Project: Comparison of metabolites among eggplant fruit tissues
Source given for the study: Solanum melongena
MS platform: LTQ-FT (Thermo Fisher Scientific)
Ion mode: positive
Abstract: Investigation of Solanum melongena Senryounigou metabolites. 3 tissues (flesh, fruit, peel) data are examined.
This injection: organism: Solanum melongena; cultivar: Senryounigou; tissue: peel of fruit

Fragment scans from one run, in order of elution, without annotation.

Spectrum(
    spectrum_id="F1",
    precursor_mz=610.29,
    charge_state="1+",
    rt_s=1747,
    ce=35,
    peaks=[(397.30, 100), (448.28, 89), (577.34, 27), (449.30, 25), (398.25, 24), (195.17, 15), (436.27, 15), (365.17, 13), (368.18, 9), (578.36, 8), (236.22, 7), (396.21, 5), (450.31, 5), (366.22, 5), (369.33, 4), (592.38, 3), (348.37, 3), (174.19, 3), (437.37, 3), (192.25, 3), (434.12, 3), (336.14, 2), (224.21, 2), (579.35, 2), (404.29, 2), (399.35, 2), (591.43, 2), (593.43, 2)]
)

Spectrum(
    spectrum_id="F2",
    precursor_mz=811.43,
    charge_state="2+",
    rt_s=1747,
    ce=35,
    peaks=[(736.68, 100), (680.12, 56), (1164.61, 20), (788.23, 19), (737.63, 18), (666.14, 18), (722.63, 14), (681.04, 12), (1165.61, 10), (1065.57, 9), (1221.65, 8), (793.13, 7), (1222.63, 6), (727.68, 5), (794.09, 5), (667.12, 5), (1066.57, 4), (789.15, 4), (994.56, 4), (728.42, 3), (308.22, 3), (1166.69, 3), (723.59, 3), (995.60, 2), (780.55, 2), (1223.67, 2), (671.37, 2), (738.54, 2)]
)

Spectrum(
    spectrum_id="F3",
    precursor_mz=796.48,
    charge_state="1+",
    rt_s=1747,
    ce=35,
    peaks=[(473.35, 100), (746.55, 42), (544.46, 29), (474.35, 24), (779.51, 21), (747.52, 19), (764.44, 17), (778.63, 15), (575.38, 13), (472.42, 8), (545.49, 7), (765.48, 7), (471.31, 6), (777.67, 5), (576.42, 4), (780.52, 4), (776.67, 4), (512.41, 4), (582.57, 3), (503.47, 3), (762.67, 3), (222.23, 3), (615.50, 3), (251.30, 2), (265.28, 2), (543.47, 2), (351.33, 2), (558.43, 2)]
)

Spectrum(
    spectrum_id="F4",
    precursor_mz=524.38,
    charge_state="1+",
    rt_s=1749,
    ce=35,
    peaks=[(506.42, 100), (184.11, 41), (507.45, 21), (185.22, 2), (504.32, 1)]
)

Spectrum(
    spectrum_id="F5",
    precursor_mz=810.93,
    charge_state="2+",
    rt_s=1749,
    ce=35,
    peaks=[(736.39, 100), (737.06, 93), (679.89, 55), (680.54, 51), (666.18, 36), (1164.55, 31), (1165.62, 27), (722.51, 22), (788.19, 22), (1065.47, 16), (1221.66, 14), (793.24, 12), (1222.56, 10), (723.45, 9), (1066.48, 9), (1166.74, 8), (994.55, 8), (794.14, 8), (727.76, 7), (738.15, 6), (780.29, 5), (681.58, 5), (456.38, 5), (671.31, 5), (308.29, 5), (1223.51, 3), (666.98, 3), (728.72, 3)]
)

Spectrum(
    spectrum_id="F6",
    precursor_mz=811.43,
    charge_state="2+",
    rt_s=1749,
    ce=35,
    peaks=[(736.67, 100), (680.15, 56), (1164.55, 21), (737.64, 16), (1165.58, 14), (722.70, 14), (666.08, 13), (681.15, 10), (788.58, 8), (1065.51, 8), (787.88, 7), (1221.45, 6), (1222.52, 6), (1066.52, 6), (793.51, 5), (727.59, 5), (1166.62, 5), (792.84, 4), (308.21, 4), (780.58, 3), (728.53, 3), (994.43, 3), (995.55, 3), (723.62, 3), (671.48, 2), (666.91, 2), (778.62, 2), (456.44, 2)]
)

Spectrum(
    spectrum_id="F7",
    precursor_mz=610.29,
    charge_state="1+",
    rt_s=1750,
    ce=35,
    peaks=[(448.29, 100), (397.22, 97), (398.25, 27), (577.29, 21), (449.30, 20), (195.18, 19), (436.20, 15), (365.26, 11), (368.29, 11), (578.35, 10), (236.17, 7), (366.22, 6), (399.37, 4), (450.27, 4), (369.38, 3), (174.17, 3), (592.41, 3), (434.42, 3), (437.23, 3), (380.16, 2), (348.32, 2), (224.19, 2), (336.29, 2), (395.35, 2), (192.10, 2), (413.35, 2), (579.37, 2), (381.28, 2)]
)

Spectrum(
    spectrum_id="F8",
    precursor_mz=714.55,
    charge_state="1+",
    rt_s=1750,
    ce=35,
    peaks=[(696.36, 100), (534.43, 13), (697.40, 8), (573.48, 4), (552.19, 3), (574.58, 3), (516.54, 2)]
)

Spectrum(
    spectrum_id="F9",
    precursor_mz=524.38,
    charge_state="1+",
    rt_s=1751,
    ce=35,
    peaks=[(506.44, 100), (184.07, 41), (507.54, 27), (504.38, 3), (185.15, 2)]
)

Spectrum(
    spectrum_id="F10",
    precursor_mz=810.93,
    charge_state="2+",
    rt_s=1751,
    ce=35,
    peaks=[(736.65, 100), (680.12, 62), (1164.58, 17), (722.68, 16), (737.46, 14), (787.88, 11), (665.86, 11), (666.58, 11), (1221.56, 10), (681.09, 10), (788.54, 10), (1165.54, 10), (727.78, 8), (1065.49, 8), (1222.56, 7), (1066.61, 6), (793.15, 6), (994.48, 6), (1166.61, 6), (794.14, 4), (780.53, 4), (738.15, 4), (723.56, 3), (308.30, 3), (995.52, 2), (456.23, 2), (1136.63, 2), (778.65, 2)]
)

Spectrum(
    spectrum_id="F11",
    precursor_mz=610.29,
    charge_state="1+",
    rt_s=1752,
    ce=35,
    peaks=[(448.23, 100), (397.21, 99), (398.27, 26), (577.33, 22), (449.22, 22), (195.18, 16), (365.23, 12), (436.26, 11), (236.16, 10), (368.30, 9), (578.39, 6), (450.31, 4), (592.30, 4), (434.32, 3), (366.38, 3), (399.43, 3), (437.30, 3), (192.23, 3), (196.15, 3), (404.32, 2), (395.42, 2), (336.38, 2), (591.35, 2), (435.63, 2), (174.18, 2), (369.39, 2), (224.19, 2), (367.46, 2)]
)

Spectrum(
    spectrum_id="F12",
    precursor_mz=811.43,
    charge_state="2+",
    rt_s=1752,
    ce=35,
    peaks=[(736.64, 100), (679.83, 37), (680.62, 26), (788.20, 21), (737.51, 20), (1164.55, 19), (722.56, 16), (1165.59, 11), (665.84, 11), (1065.52, 9), (1221.63, 8), (1222.57, 7), (666.54, 7), (728.15, 7), (723.65, 7), (1066.53, 5), (681.36, 5), (994.44, 5), (792.97, 4), (780.50, 4), (793.77, 4), (1166.69, 3), (308.26, 3), (789.04, 3), (1067.62, 2), (779.81, 2), (727.37, 2), (439.22, 2)]
)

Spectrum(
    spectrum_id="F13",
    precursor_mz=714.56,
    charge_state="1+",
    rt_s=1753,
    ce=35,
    peaks=[(696.44, 100), (534.41, 20), (697.52, 5), (573.57, 4), (552.35, 4), (535.23, 2), (516.44, 2), (551.62, 1), (601.55, 1), (650.97, 1)]
)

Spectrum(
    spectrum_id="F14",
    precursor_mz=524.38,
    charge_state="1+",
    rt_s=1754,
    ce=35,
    peaks=[(506.43, 100), (184.07, 42), (507.40, 23), (185.12, 2), (504.55, 1)]
)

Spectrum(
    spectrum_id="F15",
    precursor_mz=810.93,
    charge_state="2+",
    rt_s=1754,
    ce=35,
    peaks=[(736.61, 100), (680.09, 60), (737.59, 22), (1164.62, 21), (788.18, 19), (666.09, 17), (722.64, 17), (1065.53, 12), (1165.63, 11), (681.01, 11), (793.23, 8), (1221.60, 7), (1222.66, 6), (727.58, 6), (794.26, 5), (994.44, 5), (1166.74, 5), (308.26, 5), (1066.62, 4), (666.98, 3), (995.61, 3), (789.19, 3), (780.04, 3), (1223.61, 3), (671.33, 3), (439.29, 2), (538.42, 2), (728.51, 2)]
)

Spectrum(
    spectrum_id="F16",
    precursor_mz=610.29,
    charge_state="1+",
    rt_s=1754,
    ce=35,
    peaks=[(397.27, 100), (448.24, 93), (577.35, 24), (398.35, 23), (449.25, 22), (195.07, 15), (436.13, 15), (368.15, 13), (365.41, 11), (578.32, 9), (236.23, 5), (366.37, 4), (450.37, 4), (174.17, 3), (399.42, 3), (437.21, 3), (592.36, 3), (591.33, 3), (579.37, 3), (434.29, 3), (395.44, 2), (413.34, 2), (224.21, 2), (593.25, 2), (336.38, 2), (196.14, 2), (348.29, 2), (380.35, 2)]
)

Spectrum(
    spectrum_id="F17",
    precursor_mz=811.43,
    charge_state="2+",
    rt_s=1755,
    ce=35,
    peaks=[(736.63, 100), (680.10, 62), (737.59, 26), (1164.57, 21), (666.05, 19), (722.62, 16), (788.14, 14), (1165.56, 11), (681.13, 10), (1065.45, 8), (1221.66, 8), (793.99, 8), (789.07, 7), (792.83, 6), (727.69, 5), (1222.65, 5), (1166.70, 5), (667.13, 5), (994.52, 4), (723.62, 4), (780.54, 4), (456.30, 3), (1066.60, 3), (308.16, 3), (728.39, 3), (671.60, 3), (995.60, 2), (1067.54, 2)]
)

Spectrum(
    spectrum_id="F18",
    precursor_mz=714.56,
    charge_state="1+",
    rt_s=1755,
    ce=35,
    peaks=[(696.43, 100), (534.36, 18), (573.58, 4), (697.49, 4), (516.74, 2), (574.55, 2), (262.31, 1)]
)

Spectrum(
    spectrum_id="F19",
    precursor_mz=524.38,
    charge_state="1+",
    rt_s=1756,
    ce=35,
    peaks=[(506.42, 100), (184.13, 42), (507.48, 28), (185.21, 3), (504.42, 2)]
)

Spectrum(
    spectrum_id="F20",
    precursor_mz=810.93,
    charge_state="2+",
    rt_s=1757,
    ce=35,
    peaks=[(736.59, 100), (680.06, 62), (737.51, 25), (788.14, 20), (1164.58, 18), (681.02, 15), (666.59, 13), (665.84, 12), (1165.57, 11), (1221.59, 9), (722.30, 9), (723.14, 7), (1222.60, 7), (794.13, 7), (727.71, 6), (1065.51, 6), (789.03, 6), (994.47, 4), (1166.70, 4), (793.16, 4), (995.50, 4), (308.34, 3), (1066.49, 3), (738.43, 3), (728.59, 3), (555.43, 3), (667.35, 3), (657.75, 3)]
)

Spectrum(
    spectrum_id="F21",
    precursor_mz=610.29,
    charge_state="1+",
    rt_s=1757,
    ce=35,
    peaks=[(397.24, 100), (448.27, 96), (449.29, 26), (398.29, 25), (577.33, 24), (195.10, 17), (365.23, 15), (368.23, 12), (436.26, 11), (578.29, 8), (236.24, 7), (366.25, 6), (450.33, 4), (224.29, 3), (399.34, 3), (579.28, 3), (395.48, 3), (435.54, 2), (593.43, 2), (369.36, 2), (174.12, 2), (192.09, 2), (591.37, 2), (437.13, 2), (196.23, 2), (592.37, 2), (348.24, 2), (333.25, 2)]
)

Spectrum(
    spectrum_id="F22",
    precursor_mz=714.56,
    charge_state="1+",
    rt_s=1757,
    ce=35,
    peaks=[(696.38, 100), (534.36, 16), (573.45, 4), (697.44, 3), (552.26, 3), (516.39, 2), (535.22, 2), (574.66, 1), (541.26, 1)]
)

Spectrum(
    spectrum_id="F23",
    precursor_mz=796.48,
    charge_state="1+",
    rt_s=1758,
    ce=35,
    peaks=[(473.31, 100), (746.47, 46), (474.34, 32), (747.47, 23), (764.61, 16), (544.39, 15), (777.77, 14), (779.61, 14), (471.39, 11), (778.64, 11), (765.66, 8), (545.61, 8), (472.40, 7), (776.65, 5), (475.24, 4), (780.45, 4), (503.28, 4), (615.38, 4), (706.66, 3), (514.01, 3), (575.49, 3), (666.63, 3), (546.68, 3), (763.38, 2), (222.27, 2), (494.20, 2), (279.15, 2), (265.25, 2)]
)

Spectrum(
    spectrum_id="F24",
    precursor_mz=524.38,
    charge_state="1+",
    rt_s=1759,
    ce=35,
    peaks=[(506.36, 100), (184.11, 40), (507.41, 26), (185.22, 1)]
)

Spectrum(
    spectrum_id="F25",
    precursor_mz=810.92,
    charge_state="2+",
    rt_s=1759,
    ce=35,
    peaks=[(736.61, 100), (680.08, 61), (737.67, 26), (1164.60, 22), (722.69, 21), (788.14, 20), (666.13, 20), (681.07, 12), (1065.55, 11), (1165.53, 11), (1221.53, 8), (1066.56, 7), (727.73, 7), (1222.61, 6), (994.54, 5), (667.07, 4), (1166.56, 4), (793.67, 4), (792.91, 4), (789.14, 4), (728.56, 3), (308.35, 3), (1223.63, 3), (995.59, 3), (764.76, 2), (682.42, 2), (456.38, 2), (538.30, 2)]
)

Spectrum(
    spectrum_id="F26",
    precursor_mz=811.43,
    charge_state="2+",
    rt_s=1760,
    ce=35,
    peaks=[(737.09, 100), (736.39, 94), (680.08, 89), (1164.60, 29), (666.10, 24), (722.67, 22), (1165.63, 21), (681.08, 20), (788.64, 15), (1065.55, 15), (787.81, 11), (793.22, 11), (1222.56, 10), (738.10, 10), (723.45, 9), (1221.64, 9), (727.92, 9), (994.47, 7), (1066.62, 6), (1166.69, 5), (538.51, 5), (667.00, 4), (793.90, 4), (308.27, 4), (439.26, 4), (779.82, 4), (421.40, 4), (626.44, 3)]
)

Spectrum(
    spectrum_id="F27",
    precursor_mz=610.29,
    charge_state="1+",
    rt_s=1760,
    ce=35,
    peaks=[(448.29, 100), (397.27, 94), (398.28, 27), (577.30, 27), (449.29, 26), (195.15, 19), (365.20, 15), (436.23, 14), (368.19, 13), (396.59, 9), (236.23, 9), (578.28, 5), (366.33, 5), (592.30, 5), (224.23, 4), (450.36, 4), (434.28, 4), (591.37, 3), (437.24, 3), (174.22, 3), (192.19, 3), (395.33, 3), (413.34, 3), (337.33, 2), (399.34, 2), (593.36, 2), (380.39, 2), (336.27, 2)]
)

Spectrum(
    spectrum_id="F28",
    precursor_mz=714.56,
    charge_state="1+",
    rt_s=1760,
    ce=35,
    peaks=[(696.40, 100), (534.44, 17), (697.40, 6), (573.41, 5), (574.45, 2), (535.51, 2), (551.91, 1), (516.45, 1)]
)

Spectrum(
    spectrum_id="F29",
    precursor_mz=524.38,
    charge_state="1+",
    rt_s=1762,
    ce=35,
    peaks=[(506.42, 100), (184.16, 39), (507.43, 27), (504.59, 2), (185.22, 2)]
)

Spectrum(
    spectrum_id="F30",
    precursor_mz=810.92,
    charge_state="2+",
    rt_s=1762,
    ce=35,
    peaks=[(736.63, 100), (680.13, 59), (1164.63, 19), (666.19, 17), (722.69, 15), (737.47, 13), (788.19, 12), (1165.63, 11), (680.99, 9), (1221.63, 9), (1065.53, 8), (1222.60, 8), (793.29, 7), (1066.59, 5), (727.73, 4), (994.50, 4), (789.16, 4), (1166.57, 4), (728.56, 4), (681.60, 3), (308.22, 3), (738.09, 3), (793.91, 3), (666.97, 3), (780.36, 3), (723.80, 2), (1223.64, 2), (995.59, 2)]
)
